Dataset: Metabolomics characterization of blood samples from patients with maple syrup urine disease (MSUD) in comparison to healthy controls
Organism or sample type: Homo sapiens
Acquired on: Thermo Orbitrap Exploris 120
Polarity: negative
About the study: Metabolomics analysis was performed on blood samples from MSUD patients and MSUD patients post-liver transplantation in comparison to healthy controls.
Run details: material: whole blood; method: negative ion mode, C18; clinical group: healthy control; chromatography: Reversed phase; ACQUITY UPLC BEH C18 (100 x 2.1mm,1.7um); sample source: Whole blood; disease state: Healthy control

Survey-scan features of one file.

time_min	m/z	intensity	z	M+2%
2.54	585.510	1.4e5	-	-
2.54	659.547	1.4e5	-	-
2.54	472.364	1.3e5	-	-
2.54	519.406	1.2e5	-	-
2.54	419.239	1.2e5	-	-
2.54	143.991	9.8e4	-	-
2.54	168.989	9.0e4	-	-
2.54	122.024	8.6e4	-	-
2.54	484.213	8.3e4	-	-
2.55	486.380	4.3e5	1	-
2.55	282.241	2.6e5	-	-
2.55	403.264	2.4e5	-	-
2.55	656.475	2.4e5	-	-
2.55	588.511	2.3e5	-	-
2.55	492.310	1.6e5	-	-
2.55	165.041	1.4e5	-	-
2.55	411.348	1.4e5	-	-
2.55	142.975	1.2e5	-	-
2.55	499.380	1.1e5	-	-
2.55	426.359	9.5e4	-	-
2.55	746.513	8.6e4	-	-
2.55	114.936	7.5e4	-	-
2.55	315.254	3.6e5	-	-
2.55	559.471	3.3e5	-	-
2.55	379.226	2.9e5	-	-
2.55	890.503	2.2e5	-	-
2.55	829.507	1.7e5	-	-
2.55	362.261	1.7e5	-	-
2.55	70.563	1.1e5	-	-
2.55	521.421	9.2e4	-	-
2.55	157.087	8.6e4	-	-
2.55	815.560	8.0e4	-	-
2.55	66.942	7.9e4	-	-
2.55	475.380	7.6e4	-	-
2.55	70.312	6.1e5	-	-
2.55	594.482	5.6e5	-	-
2.55	282.248	5.5e5	-	-
2.55	381.174	4.3e5	-	-
2.55	613.523	3.3e5	-	-
2.55	573.453	2.9e5	1	-
2.55	802.488	2.9e5	1	-
2.55	596.334	2.4e5	-	-
2.55	804.503	1.6e5	-	-
2.55	501.395	1.5e5	-	-
2.55	70.312	1.4e5	-	-
2.55	900.523	1.3e5	-	-
2.55	696.469	1.3e5	-	-
2.55	404.268	1.2e5	-	-
2.55	544.341	1.2e5	-	-
2.55	712.493	1.0e5	-	-
2.55	929.769	9.6e4	-	-
2.55	743.543	8.4e4	-	-
2.55	165.019	7.7e4	-	-
2.56	864.577	5.0e5	-	-
2.56	343.266	3.8e5	1	-
2.56	341.270	2.5e5	-	-
2.56	627.539	2.3e5	1	-
2.56	491.374	1.9e5	-	-
2.56	810.493	1.8e5	-	-
2.56	727.610	1.2e5	-	-
2.56	342.270	1.0e5	-	-
2.56	450.368	8.9e4	-	-
2.56	389.291	4.2e5	-	-
2.56	349.236	3.8e5	-	-
2.56	425.364	3.1e5	-	-
2.56	366.226	1.5e5	-	-
2.56	826.487	1.2e5	-	-
2.56	758.534	9.5e4	-	-
2.56	118.036	9.3e4	-	-
2.56	227.015	8.7e4	-	-
2.57	715.567	1.7e5	-	-
2.57	742.586	8.5e4	-	-
2.57	386.277	4.9e5	1	42
2.57	450.299	3.4e5	1	-
2.57	492.363	1.6e5	-	-
2.57	586.355	1.4e5	-	-
2.57	863.567	1.1e5	-	-
2.57	610.373	1.0e5	-	-
2.57	545.422	9.3e4	-	-
2.57	203.087	9.1e4	-	-
2.57	763.597	7.9e4	-	-
2.57	415.249	7.5e4	-	-
2.58	828.503	2.9e5	-	-
2.58	664.381	2.9e5	1	-
2.58	804.612	2.2e5	-	-
2.58	173.046	9.1e4	-	-
2.58	281.257	5.7e5	-	-
2.58	508.340	2.5e5	-	-
2.58	856.498	1.4e5	-	-
2.58	654.308	1.2e5	-	-
2.58	856.534	1.0e5	-	-
2.58	608.394	8.8e4	-	-
2.58	221.082	8.7e4	-	-
2.58	407.301	7.7e4	-	-
2.58	114.936	7.3e4	-	-
2.58	174.955	7.2e4	-	-
2.58	235.979	6.4e4	-	-
2.58	402.294	6.4e4	-	-
2.58	507.329	5.6e4	-	-
2.59	585.352	4.3e5	-	-
2.59	778.597	3.4e5	1	-
2.59	128.035	1.6e5	-	-
2.59	137.036	1.6e5	-	-
2.59	393.294	1.1e5	-	-
2.59	168.989	1.1e5	-	-
2.59	861.604	9.4e4	-	-
2.59	826.561	7.3e4	-	-
2.59	457.211	7.2e4	-	-
2.59	552.463	5.4e4	-	-
2.59	874.509	5.5e5	1	19
2.59	147.959	1.9e5	-	-
2.59	558.333	1.6e5	-	-
2.59	521.421	1.4e5	-	-
2.59	741.583	8.6e4	-	-
2.59	854.519	7.3e4	-	-
2.59	226.128	7.0e4	-	-
2.59	248.080	1.3e5	-	-
2.59	253.217	1.1e5	-	-
2.59	675.186	1.0e5	-	-
2.59	85.029	8.8e4	-	-
2.59	823.617	7.5e4	-	-
2.59	846.549	6.8e4	-	-
2.59	159.066	5.3e4	-	-
2.59	561.488	5.0e4	-	-
2.60	219.027	5.2e4	-	-
2.60	381.338	5.1e4	-	-
2.60	599.501	5.0e4	-	-
2.60	227.165	4.8e4	-	-
2.60	495.406	3.0e5	-	-
2.60	588.368	9.9e4	-	-
2.60	560.336	8.5e4	-	-
2.60	562.313	6.9e4	-	-
2.60	890.576	6.5e4	-	-
2.60	133.027	5.9e4	-	-
2.60	157.051	5.1e4	-	-
2.60	800.508	4.5e4	-	-
2.61	127.001	7.6e5	-	-
2.61	762.509	3.2e5	1	-
2.61	135.042	2.4e5	-	-
2.61	333.280	2.3e5	1	-
2.61	594.341	9.5e4	-	-
2.61	121.030	9.4e4	-	-
2.61	256.228	8.2e4	-	-
2.61	218.031	6.6e4	-	-
2.61	393.374	5.7e4	-	-
2.61	90.028	5.7e4	-	-
2.61	596.526	5.6e4	-	-
2.61	739.511	5.2e4	-	-
2.61	119.024	5.0e4	-	-
2.61	860.601	8.6e4	-	-
2.61	679.317	7.4e4	-	-
2.61	356.263	4.6e4	-	-
2.61	245.984	4.6e4	-	-
2.62	812.509	3.7e5	-	-
2.62	844.498	5.8e4	-	-
2.62	775.597	5.2e4	-	-
2.62	115.076	4.6e4	-	-
2.63	786.493	4.3e5	1	-
2.63	347.280	1.1e5	-	-
2.63	496.409	9.3e4	-	-
2.63	557.515	5.4e4	-	-
2.63	891.524	5.1e4	-	-
2.63	361.296	3.6e5	1	-
2.63	297.280	3.3e5	-	-
2.63	505.332	2.3e5	-	-
2.63	813.512	1.6e5	-	-
2.63	343.285	1.5e5	-	-
2.63	635.073	9.9e4	-	-
2.63	109.016	9.7e4	-	-
2.63	247.042	6.5e4	-	-
2.63	716.571	6.2e4	-	-
2.63	421.369	6.0e4	-	-
2.63	355.285	5.1e4	-	-
2.63	156.945	4.9e4	-	-
2.63	567.463	4.9e4	-	-
2.63	159.009	4.8e4	-	-
2.63	475.379	4.5e4	-	-
2.64	246.045	5.9e4	-	-
2.64	933.534	5.7e4	-	-
2.64	171.066	5.4e4	-	-
2.64	900.524	5.1e4	-	-
2.64	104.021	4.7e5	-	-
2.64	202.038	2.3e5	-	-
2.64	658.490	8.6e4	-	-
2.64	597.501	7.2e4	-	-
2.64	821.601	2.4e5	-	-
2.64	901.598	1.1e5	-	-
2.64	506.336	6.6e4	-	-
2.64	816.536	5.0e4	-	-
2.64	439.307	5.0e4	-	-
2.65	779.581	1.9e5	-	-
2.65	788.508	1.5e5	-	-
2.65	594.378	1.1e5	1	-
2.65	298.283	7.1e4	-	-
2.65	822.570	2.0e5	1	-
2.65	794.548	1.3e5	-	-
2.65	441.395	6.8e4	-	-
2.65	882.514	6.5e4	-	-
2.65	503.411	6.0e4	-	-
2.66	595.495	6.2e5	1	-
